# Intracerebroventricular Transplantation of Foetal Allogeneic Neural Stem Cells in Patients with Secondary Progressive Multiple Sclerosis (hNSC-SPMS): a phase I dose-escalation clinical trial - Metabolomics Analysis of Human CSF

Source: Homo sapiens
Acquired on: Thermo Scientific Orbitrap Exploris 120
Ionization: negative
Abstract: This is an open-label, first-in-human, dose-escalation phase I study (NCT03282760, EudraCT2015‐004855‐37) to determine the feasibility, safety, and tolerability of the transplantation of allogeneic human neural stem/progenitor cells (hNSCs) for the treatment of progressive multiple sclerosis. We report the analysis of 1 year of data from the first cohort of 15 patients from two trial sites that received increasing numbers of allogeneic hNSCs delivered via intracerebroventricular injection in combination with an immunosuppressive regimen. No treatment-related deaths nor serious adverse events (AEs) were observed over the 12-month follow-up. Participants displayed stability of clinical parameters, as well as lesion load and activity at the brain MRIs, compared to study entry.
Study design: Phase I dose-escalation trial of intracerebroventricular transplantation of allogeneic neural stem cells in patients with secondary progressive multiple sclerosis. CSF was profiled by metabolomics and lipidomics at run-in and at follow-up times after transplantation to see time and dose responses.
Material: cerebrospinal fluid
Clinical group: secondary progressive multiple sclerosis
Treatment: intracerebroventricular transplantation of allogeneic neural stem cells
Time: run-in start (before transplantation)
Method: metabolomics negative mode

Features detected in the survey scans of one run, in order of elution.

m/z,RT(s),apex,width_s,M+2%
668.1413,199,1.3e5,1,-
174.8872,199,9.5e4,2,-
581.1402,199,1.1e6,2,28
449.0777,199,1.0e6,2,-
301.0057,199,7.2e5,2,-
519.1036,199,4.7e5,1,-
523.0623,199,3.6e5,2,-
357.0138,199,1.4e5,1,-
447.0643,199,4.2e5,4,-
491.0905,199,3.0e5,2,-
463.0955,199,2.9e5,2,-
433.0662,199,2.1e5,2,-
160.0377,199,1.6e5,1,-
902.5217,199,1.3e5,2,-
221.1215,200,3.2e5,2,-
952.1259,200,1.5e5,2,-
293.1793,200,1.3e5,3,-
201.9575,200,9.2e4,2,-
595.1020,200,9.7e5,2,34
126.9646,200,6.4e5,21,-
498.0930,200,3.6e5,2,-
135.8948,200,3.3e5,2,-
248.0800,200,3.1e5,2,-
658.0974,200,3.0e5,2,46
125.9003,200,1.5e5,2,-
326.1878,200,1.5e5,3,-
881.0830,200,9.8e4,1,-
614.3579,200,8.8e4,2,-
367.2434,200,8.3e4,1,-
375.2936,200,1.1e6,2,-
269.2487,200,4.2e5,3,-
824.1452,200,3.8e5,2,60
820.5629,200,2.0e5,3,-
653.4591,200,1.5e5,4,-
524.1117,200,1.5e5,3,-
132.9002,200,1.2e5,1,-
523.1344,200,1.2e5,2,-
277.1844,200,1.1e5,4,-
587.3392,201,4.8e5,4,-
677.5494,201,3.4e5,4,-
589.3359,201,2.2e5,4,-
116.9725,201,1.1e5,2,-
444.2455,201,7.6e4,4,-
680.5506,201,7.2e4,3,-
467.2868,201,2.6e5,8,-
627.5572,201,2.2e5,2,-
135.9710,201,1.3e5,3,-
535.4125,201,1.2e5,4,-
818.5914,201,1.2e5,4,-
594.3758,201,1.1e5,1,-
119.9329,201,9.4e4,4,-
160.9115,201,9.4e4,4,-
309.1742,201,7.3e4,8,-
701.5943,201,1.9e5,3,-
702.5970,201,1.4e5,3,-
149.0608,201,9.5e4,3,-
112.9550,201,7.7e4,3,-
397.2815,201,8.0e5,2,-
533.3517,201,3.7e5,3,-
683.5831,201,2.3e5,2,-
614.5447,201,1.9e5,3,-
873.6501,201,1.8e5,2,-
585.5103,201,1.1e5,2,-
407.2657,201,1.1e5,2,-
611.5254,201,9.5e4,3,-
163.0400,201,9.3e4,3,-
785.6697,201,9.2e4,2,-
611.3295,201,8.6e4,3,-
429.2135,201,7.2e4,3,-
520.3930,201,6.6e4,1,-
283.2642,202,1.3e6,2,-
641.5727,202,2.8e5,2,-
818.1775,202,1.0e5,6,-
599.5261,202,6.9e4,2,-
455.2316,202,2.9e5,2,-
831.6930,202,1.6e5,1,-
535.4028,202,9.5e4,3,-
534.4095,202,5.9e5,4,-
613.5415,202,4.5e5,3,-
297.1530,202,3.5e5,18,-
617.4820,202,2.7e5,2,-
477.2891,202,2.6e5,3,-
534.3542,202,2.3e5,3,-
459.2323,202,2.2e5,2,-
281.2487,202,1.9e5,3,-
365.1642,202,1.9e5,4,-
522.1377,202,1.8e5,7,-
420.2962,202,1.2e5,2,-
253.2174,202,1.1e5,4,-
118.0159,202,1.0e5,13,-
507.3694,202,8.0e4,2,-
567.0882,202,7.5e4,2,-
465.3065,202,6.2e4,2,-
821.1165,202,9.2e5,1,53
581.1041,202,6.6e5,3,22
822.1656,202,4.7e5,1,62
473.3851,202,4.0e5,3,-
815.1789,202,3.3e5,4,58
443.2419,202,3.0e5,2,-
371.0657,202,2.7e5,2,-
519.3909,202,2.5e5,5,-
678.5529,202,2.0e5,1,-
569.3286,202,2.0e5,2,-
611.3837,202,1.6e5,2,-
679.5464,202,1.6e5,3,-
731.0666,202,1.4e5,3,-
732.0665,202,1.3e5,2,-
677.4491,202,1.1e5,2,-
845.6102,202,1.1e5,7,-
340.2032,202,1.1e5,4,-
468.2898,202,6.5e4,2,-
805.1594,202,6.4e4,2,-
857.0930,203,5.9e5,2,-
858.0931,203,5.7e5,1,56
588.3414,203,2.2e5,2,-
885.1120,203,1.5e5,1,-
877.1056,203,1.2e5,1,-
135.0425,203,7.5e4,2,-
655.4557,203,7.4e4,2,-
464.1133,203,7.3e4,4,-
794.5465,203,6.9e4,1,-
571.3254,203,6.8e4,1,-
768.5312,203,6.7e4,2,-
669.2987,203,6.4e4,4,-
172.9579,203,9.7e4,2,-
612.1337,204,1.1e5,6,-
366.2498,204,7.8e4,4,-
875.1606,204,4.0e5,4,-
136.8632,204,1.9e5,2,-
955.1214,204,9.6e4,7,-
425.0711,204,8.1e4,16,-
65.0145,204,3.9e5,2,-
730.1788,204,3.5e5,4,35
155.0017,204,3.1e5,3,-
117.9327,204,7.9e4,2,-
613.1308,204,7.6e4,2,-
951.1249,204,3.8e5,5,-
733.1742,204,6.2e4,2,-
132.8679,205,7.8e5,5,-
952.1255,205,3.9e5,4,46
729.1779,205,5.6e5,4,-
80.9169,205,5.3e5,27,-
611.1332,205,2.1e5,4,-
575.1062,205,7.8e4,14,-
222.1247,205,6.5e4,2,-
269.2486,205,3.7e5,2,-
653.0887,205,1.9e5,3,-
655.0858,205,8.5e4,2,-
241.0726,205,6.6e4,8,-
725.1434,205,1.0e5,4,-
825.1422,205,9.4e4,2,55
365.2464,206,3.0e5,17,-
366.2215,206,7.7e4,3,-
861.0744,206,5.8e5,3,63
803.1604,206,9.8e4,4,47
874.1065,206,9.1e4,4,-
737.1230,206,1.5e5,2,59
654.0894,206,8.5e4,6,-
130.9573,206,7.8e4,6,-
899.1529,206,7.5e4,4,-
611.0966,206,1.8e5,2,-
871.1105,206,1.6e5,3,78
835.1321,206,1.1e5,4,62
740.1209,206,6.7e4,2,-
160.9374,207,1.4e5,2,-
93.0207,207,1.2e5,5,-
241.2173,207,6.2e4,15,-
803.1062,207,7.8e5,4,64
555.0802,207,1.7e5,2,63
448.0644,207,6.2e4,2,-
929.1328,207,1.1e6,7,103
519.1036,207,6.1e5,2,26
579.1249,207,3.8e5,2,26
857.0929,207,2.6e5,2,84
821.1165,207,2.5e5,2,36
475.1317,207,1.3e5,2,-
403.0921,207,1.1e5,2,-
935.1277,207,1.1e5,6,-
794.1684,207,9.1e4,6,-
565.1090,207,9.1e4,2,-
535.1528,207,7.6e4,1,-
511.1085,207,6.9e4,1,-
126.9050,208,5.3e5,5,-
159.9424,208,1.1e5,2,-
805.1763,208,6.9e4,1,-
819.1918,208,6.8e4,1,-
795.1469,208,9.5e5,2,76
822.1664,208,2.5e5,2,50
371.0659,208,2.3e5,3,19
793.1681,208,1.4e5,5,-
877.1055,208,1.1e5,2,73
647.1097,208,7.6e4,6,-
241.0390,208,6.6e4,3,-
92.9280,209,1.5e5,13,-
535.4028,209,7.1e4,6,-
671.1181,209,7.1e4,8,-
820.1909,209,6.7e4,2,-
667.1414,209,1.6e5,6,47
392.3094,209,1.2e5,12,-
161.9136,210,1.9e5,9,-
